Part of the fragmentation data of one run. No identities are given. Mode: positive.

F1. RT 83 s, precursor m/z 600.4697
101.0638 3
104.1019 2
115.1099 2
159.1334 1
173.1499 8
217.1754 2
275.2202 3
343.1914 2
415.2628 4
479.1873 28
483.2465 5
503.1772 11
540.2237 6
540.2505 5
542.3270 4
565.4435 5
570.2889 1
583.4453 18
600.4693 100

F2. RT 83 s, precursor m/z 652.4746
59.0572 7
89.0624 1
104.1077 2
115.1134 3
119.0874 2
159.1357 2
184.0728 3
195.0297 5
261.2202 2
339.2340 2
520.3512 2
592.2736 6
635.2956 3
652.4742 100

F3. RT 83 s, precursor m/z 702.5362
115.1111 3
173.1535 2
539.1979 5
582.2891 7
640.2833 15
642.2960 28
702.5368 100

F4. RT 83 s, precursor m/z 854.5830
89.0657 1
273.2285 2
291.2276 1
335.2530 2
483.2347 2
542.3251 16
558.3052 1
567.3201 2
837.5628 17
837.6519 1
854.5862 100

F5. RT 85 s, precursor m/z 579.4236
184.0736 10
520.3378 13
521.3419 100

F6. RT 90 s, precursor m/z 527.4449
59.0628 28
104.1085 4
184.0758 2
219.1703 3
239.0038 1
327.2024 1
328.2100 2
343.2785 1
386.2787 4
407.1900 1
409.1689 1
455.1911 3
467.2033 4
468.2761 4
474.3939 1
527.4395 100

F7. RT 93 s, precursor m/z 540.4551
100.1133 6
133.0889 5
195.0340 7
279.2321 7
327.2027 21
337.1756 4
344.2737 17
372.2928 4
380.2775 4
392.3575 8
394.3699 4
437.1891 6
437.2062 12
468.3914 8
469.3585 5
469.4084 18
477.3835 7
479.1823 10
482.3347 6
486.4127 20
487.3879 6
487.4229 18
504.4167 34
505.4247 66
522.3427 15
522.4256 100
523.4241 24

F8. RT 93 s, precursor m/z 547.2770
59.0636 12
104.1086 14
105.1113 4
119.0860 7
125.0006 8
133.0863 4
184.0740 100
185.0773 21
195.0365 20
292.2363 5
404.2360 6
427.0086 5
529.3464 31
530.3781 29
547.2820 77

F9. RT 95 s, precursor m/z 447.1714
59.0621 5
133.1029 5
147.1176 5
195.0373 24
253.0883 10
259.0064 6
267.1620 81
285.1719 28
327.1871 42
345.2058 7
387.2433 8
447.1734 100

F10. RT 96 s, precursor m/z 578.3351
104.1067 7
146.9815 6
184.0709 11
313.2711 9
459.2465 18
480.2836 4
502.3297 7
518.3220 75
520.3425 100

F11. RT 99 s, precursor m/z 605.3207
59.0622 8
184.0729 9
217.0164 14
411.0455 14
508.3260 4
545.3379 13
546.3578 21
547.3576 100
588.4225 5
605.3223 85

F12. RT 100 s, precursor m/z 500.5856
104.1095 37
119.0845 10
125.0006 19
184.0745 100
185.0756 46
186.0725 48
187.0790 21
313.2707 27
419.3792 25
447.3828 39
478.3439 7
482.3289 30
483.3419 20
483.3590 17
496.3418 41

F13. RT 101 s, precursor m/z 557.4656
89.0604 17
133.0863 34
134.0900 7
177.1131 14
178.1158 8
221.1399 4
283.1754 4
371.2294 81
372.2341 100
499.3512 15
504.4115 12
522.4229 24
540.4216 28
555.6747 7

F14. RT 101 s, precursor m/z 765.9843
104.1088 6
459.2487 32
496.3326 9
518.3250 100
765.9924 60

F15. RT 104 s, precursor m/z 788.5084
104.1072 2
431.1880 1
475.2196 2
478.2595 2
482.7387 1
490.0877 1
496.3365 1
518.3209 3
534.2913 12
594.3091 1
594.3745 1
661.4006 1
728.3154 12
788.5105 100

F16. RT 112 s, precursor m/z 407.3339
133.0943 70
177.1206 11
224.0649 39
239.1479 100
279.2256 29
325.2113 86
337.2003 16
365.2025 66
372.2867 33
390.1038 51

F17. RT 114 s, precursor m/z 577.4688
59.0635 23
81.0731 11
105.0760 7
119.0881 12
123.1151 10
147.1142 41
165.1252 15
165.1380 8
189.1572 7
195.0386 27
211.1360 19
236.9750 13
245.2281 24
263.2384 12
279.2274 20
339.2391 16
341.2711 11
357.2722 10
391.3439 18
435.1723 11
463.3880 8
517.1946 20
517.2159 30
519.3287 12
523.3720 12
559.4718 100
560.2969 42
560.3854 13

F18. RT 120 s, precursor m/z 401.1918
59.0656 1
85.0314 1
119.0873 2
240.2307 2
289.0687 8
341.1902 11
343.2947 2
384.2196 1
401.1941 100

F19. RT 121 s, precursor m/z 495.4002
135.1218 8
177.1639 9
195.0380 13
217.0199 7
245.2299 15
335.2583 17
431.3875 13
441.3583 25
441.3807 10
441.4000 5
453.1673 35
459.3857 20
459.4081 25
477.3886 100
477.4032 16
478.3479 21
478.3880 26

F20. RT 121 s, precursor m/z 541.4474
119.0888 11
195.0331 8
219.1729 33
263.2378 8
281.2483 44
299.2589 28
317.2675 17
319.1873 11
339.1691 7
393.1569 8
421.1851 14
452.3975 9
460.4238 8
469.4322 19
470.3993 18
470.4253 9
481.1689 11
481.2043 11
483.3599 39
488.4191 21
496.3398 9
499.1847 7
505.4205 100
506.3878 9
506.4217 68
523.4429 49
524.4334 64
541.4495 64

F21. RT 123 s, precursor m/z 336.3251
81.0718 5
89.0605 11
95.0894 8
109.1052 4
119.0847 4
123.1168 4
133.0902 10
151.0974 52
169.1612 5
301.2838 13
319.2210 5
319.2896 86
336.3235 100

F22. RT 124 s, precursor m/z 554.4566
59.0626 2
104.1077 4
184.0735 7
223.0616 7
267.0041 4
279.2346 4
297.2417 6
327.2048 9
355.0684 5
355.0835 2
371.1020 27
397.0628 2
450.1677 2
451.2177 9
453.1297 7
457.1557 12
478.3477 2
481.1838 3
496.3401 45
501.3795 2
501.4111 2
509.1805 10
513.2258 9
519.4077 12
537.3165 3
537.3934 4
537.4270 9
554.4608 100

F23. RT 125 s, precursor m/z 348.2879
93.0725 10
113.0585 18
173.1291 4
235.1522 5
348.2884 100

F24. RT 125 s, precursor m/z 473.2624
59.0631 17
60.9021 1
195.0337 3
279.0989 5
473.2639 100

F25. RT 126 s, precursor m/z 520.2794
171.1152 7
184.0753 14
227.0481 5
313.1190 28
447.1897 28
503.2533 100

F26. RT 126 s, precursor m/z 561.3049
59.0629 10
104.1086 1
245.0008 1
501.2125 1
501.2387 1
502.2399 3
532.3381 3
561.3094 100

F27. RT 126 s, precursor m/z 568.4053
184.0731 11
492.3453 5
510.3551 100
568.4107 11

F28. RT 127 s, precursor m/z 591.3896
59.0635 100
60.0639 12
263.1351 22
279.2254 10
311.2066 8
388.3259 12
532.2740 14
533.3469 71
556.4269 10
556.4438 28
559.3970 11
574.4634 41
589.4105 11
589.4808 27

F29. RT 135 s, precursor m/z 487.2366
69.0697 1
133.0413 2
149.0330 2
151.0465 2
217.0910 3
217.1041 8
232.9935 2
235.1088 28
281.0693 25
324.9066 4
427.0179 1
431.1795 4
487.2392 100

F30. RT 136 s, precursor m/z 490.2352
147.0205 16
148.0240 5
242.0616 8
321.0275 31
322.0322 31
377.0904 47
378.0954 100
433.1581 13
434.1581 50

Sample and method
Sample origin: Homo sapiens
Study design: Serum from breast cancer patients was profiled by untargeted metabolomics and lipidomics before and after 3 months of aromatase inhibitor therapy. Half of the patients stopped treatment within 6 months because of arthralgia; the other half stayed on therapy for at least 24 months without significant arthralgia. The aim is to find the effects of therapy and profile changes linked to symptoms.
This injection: time: baseline; clinical group: no significant arthralgia, stayed on therapy; material: serum; method: positive mode; treatment: before aromatase inhibitor therapy
Project: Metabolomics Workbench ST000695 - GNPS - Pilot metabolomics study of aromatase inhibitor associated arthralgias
